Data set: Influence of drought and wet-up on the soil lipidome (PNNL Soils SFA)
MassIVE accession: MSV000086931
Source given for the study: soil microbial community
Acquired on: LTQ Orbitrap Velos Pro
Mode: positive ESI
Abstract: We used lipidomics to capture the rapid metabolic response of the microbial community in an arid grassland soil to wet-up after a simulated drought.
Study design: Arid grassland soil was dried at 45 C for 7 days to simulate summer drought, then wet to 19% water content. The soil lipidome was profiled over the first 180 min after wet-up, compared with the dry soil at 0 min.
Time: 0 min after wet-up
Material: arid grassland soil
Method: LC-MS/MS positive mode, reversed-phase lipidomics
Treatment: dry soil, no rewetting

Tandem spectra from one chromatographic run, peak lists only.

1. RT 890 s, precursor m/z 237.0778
x 96.011 | ab 1
x 104.125 | ab 4
x 123.163 | ab 5
x 125.096 | ab 1
x 129.042 | ab 4
x 135.090 | ab 13
x 143.032 | ab 2
x 149.094 | ab 4
x 157.204 | ab 1
x 159.175 | ab 2
x 163.116 | ab 10
x 165.045 | ab 2
x 170.889 | ab 2
x 175.114 | ab 2
x 177.080 | ab 11
x 179.123 | ab 6
x 181.054 | ab 4
x 189.025 | ab 1
x 191.088 | ab 9
x 193.205 | ab 1
x 194.103 | ab 2
x 194.949 | ab 45
x 201.124 | ab 5
x 209.001 | ab 4
x 218.187 | ab 4
x 219.114 | ab 100
x 219.865 | ab 5
x 221.120 | ab 2

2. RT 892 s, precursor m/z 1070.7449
x 465.299 | ab 2
x 512.406 | ab 1
x 530.256 | ab 1
x 578.330 | ab 5
x 592.461 | ab 3
x 611.312 | ab 5
x 625.439 | ab 4
x 629.393 | ab 38
x 633.501 | ab 1
x 643.421 | ab 35
x 647.389 | ab 100
x 661.394 | ab 90
x 662.379 | ab 2
x 665.466 | ab 2
x 679.437 | ab 2
x 705.635 | ab 2
x 723.468 | ab 1
x 806.485 | ab 2
x 870.646 | ab 2
x 887.784 | ab 3
x 905.801 | ab 11
x 923.970 | ab 2
x 957.644 | ab 1
x 1011.725 | ab 10
x 1026.885 | ab 2
x 1034.894 | ab 3
x 1038.674 | ab 1
x 1042.769 | ab 1
x 1052.169 | ab 7
x 1052.793 | ab 48
x 1053.682 | ab 4

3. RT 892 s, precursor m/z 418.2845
x 151.083 | ab 6
x 153.132 | ab 5
x 154.116 | ab 6
x 175.097 | ab 4
x 179.144 | ab 5
x 271.163 | ab 6
x 277.121 | ab 4
x 285.285 | ab 9
x 293.159 | ab 5
x 294.146 | ab 4
x 299.343 | ab 5
x 305.198 | ab 6
x 321.107 | ab 5
x 333.315 | ab 4
x 334.212 | ab 5
x 347.144 | ab 5
x 350.297 | ab 5
x 361.317 | ab 5
x 362.399 | ab 7
x 373.361 | ab 5
x 374.333 | ab 5
x 375.285 | ab 6
x 376.439 | ab 10
x 377.284 | ab 9
x 381.410 | ab 6
x 382.313 | ab 17
x 389.361 | ab 10
x 390.343 | ab 15
x 391.346 | ab 6
x 399.345 | ab 74
x 400.307 | ab 100
x 401.274 | ab 63
x 402.148 | ab 34
x 403.304 | ab 5
x 404.331 | ab 7
x 409.272 | ab 14

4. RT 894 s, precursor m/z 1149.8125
x 609.483 | ab 4
x 610.383 | ab 6
x 627.369 | ab 10
x 628.391 | ab 4
x 630.481 | ab 3
x 641.454 | ab 3
x 669.654 | ab 3
x 687.614 | ab 2
x 699.992 | ab 2
x 728.599 | ab 3
x 745.581 | ab 2
x 750.643 | ab 4
x 851.963 | ab 2
x 865.755 | ab 3
x 919.676 | ab 3
x 929.018 | ab 2
x 945.751 | ab 2
x 949.707 | ab 3
x 968.867 | ab 2
x 979.487 | ab 5
x 1000.914 | ab 2
x 1003.794 | ab 3
x 1019.813 | ab 3
x 1055.861 | ab 4
x 1073.863 | ab 5
x 1078.009 | ab 4
x 1080.555 | ab 5
x 1081.788 | ab 8
x 1089.819 | ab 2
x 1091.858 | ab 3
x 1105.785 | ab 10
x 1113.815 | ab 13
x 1117.798 | ab 7
x 1121.787 | ab 3
x 1131.802 | ab 100
x 1133.196 | ab 4

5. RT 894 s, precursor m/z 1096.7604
x 592.407 | ab 4
x 625.430 | ab 4
x 643.396 | ab 43
x 647.535 | ab 1
x 657.441 | ab 1
x 661.404 | ab 100
x 662.422 | ab 1
x 675.439 | ab 2
x 679.364 | ab 2
x 750.760 | ab 2
x 882.732 | ab 1
x 913.749 | ab 2
x 931.779 | ab 3
x 1060.888 | ab 1
x 1064.648 | ab 1
x 1078.790 | ab 25
x 1096.748 | ab 28

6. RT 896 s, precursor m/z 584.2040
x 237.040 | ab 18
x 238.016 | ab 7
x 239.048 | ab 12
x 311.067 | ab 2
x 312.019 | ab 1
x 313.059 | ab 3
x 371.060 | ab 2
x 372.104 | ab 2
x 373.045 | ab 5
x 387.143 | ab 1
x 534.476 | ab 15
x 535.162 | ab 100
x 565.549 | ab 6
x 566.539 | ab 11
x 567.505 | ab 1

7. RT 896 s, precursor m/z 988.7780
x 111.044 | ab 1
x 115.075 | ab 1
x 143.070 | ab 3
x 988.776 | ab 100

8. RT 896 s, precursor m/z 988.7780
x 970.890 | ab 100
x 971.858 | ab 33

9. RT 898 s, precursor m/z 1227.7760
x 515.498 | ab 2
x 536.242 | ab 15
x 585.469 | ab 1
x 606.609 | ab 1
x 692.664 | ab 6
x 698.435 | ab 2
x 713.422 | ab 14
x 714.553 | ab 2
x 736.144 | ab 1
x 805.227 | ab 2
x 826.523 | ab 46
x 839.613 | ab 17
x 850.785 | ab 2
x 856.670 | ab 1
x 861.504 | ab 2
x 920.559 | ab 1
x 952.062 | ab 9
x 952.725 | ab 67
x 953.551 | ab 2
x 989.626 | ab 2
x 1072.163 | ab 1
x 1081.479 | ab 2
x 1099.651 | ab 100
x 1100.348 | ab 2
x 1119.925 | ab 1
x 1149.905 | ab 2
x 1151.987 | ab 3
x 1153.804 | ab 2
x 1183.672 | ab 2
x 1185.060 | ab 1
x 1191.861 | ab 3
x 1195.889 | ab 1
x 1199.716 | ab 2
x 1209.808 | ab 34
x 1211.131 | ab 4
x 1218.808 | ab 2

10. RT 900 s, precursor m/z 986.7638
x 968.892 | ab 100

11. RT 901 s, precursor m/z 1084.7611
x 380.209 | ab 1
x 592.339 | ab 2
x 606.358 | ab 2
x 625.566 | ab 2
x 629.460 | ab 2
x 639.415 | ab 2
x 643.439 | ab 26
x 647.503 | ab 4
x 657.429 | ab 17
x 661.420 | ab 100
x 662.790 | ab 2
x 663.640 | ab 1
x 671.563 | ab 6
x 675.387 | ab 47
x 689.511 | ab 20
x 693.484 | ab 2
x 706.367 | ab 2
x 806.454 | ab 3
x 829.206 | ab 1
x 870.774 | ab 2
x 901.702 | ab 3
x 909.934 | ab 1
x 919.783 | ab 5
x 937.773 | ab 3
x 1008.772 | ab 2
x 1016.659 | ab 2
x 1024.790 | ab 1
x 1026.786 | ab 2
x 1038.708 | ab 2
x 1040.784 | ab 2
x 1048.767 | ab 4
x 1052.713 | ab 3
x 1054.782 | ab 2
x 1056.947 | ab 2
x 1066.806 | ab 48
x 1067.655 | ab 3

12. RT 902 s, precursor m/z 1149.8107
x 257.231 | ab 3
x 275.173 | ab 3
x 364.229 | ab 3
x 407.324 | ab 5
x 515.256 | ab 3
x 565.417 | ab 7
x 609.478 | ab 7
x 610.503 | ab 3
x 616.278 | ab 3
x 627.406 | ab 12
x 628.577 | ab 3
x 686.067 | ab 4
x 726.043 | ab 3
x 736.430 | ab 4
x 839.524 | ab 6
x 853.658 | ab 3
x 871.605 | ab 5
x 883.694 | ab 5
x 884.677 | ab 4
x 891.061 | ab 3
x 909.900 | ab 6
x 981.673 | ab 4
x 994.790 | ab 4
x 1001.799 | ab 3
x 1023.926 | ab 4
x 1036.443 | ab 4
x 1080.690 | ab 3
x 1085.782 | ab 8
x 1086.856 | ab 5
x 1105.969 | ab 4
x 1114.112 | ab 8
x 1117.881 | ab 11
x 1131.877 | ab 100
x 1132.841 | ab 6
x 1136.515 | ab 4
x 1140.294 | ab 4
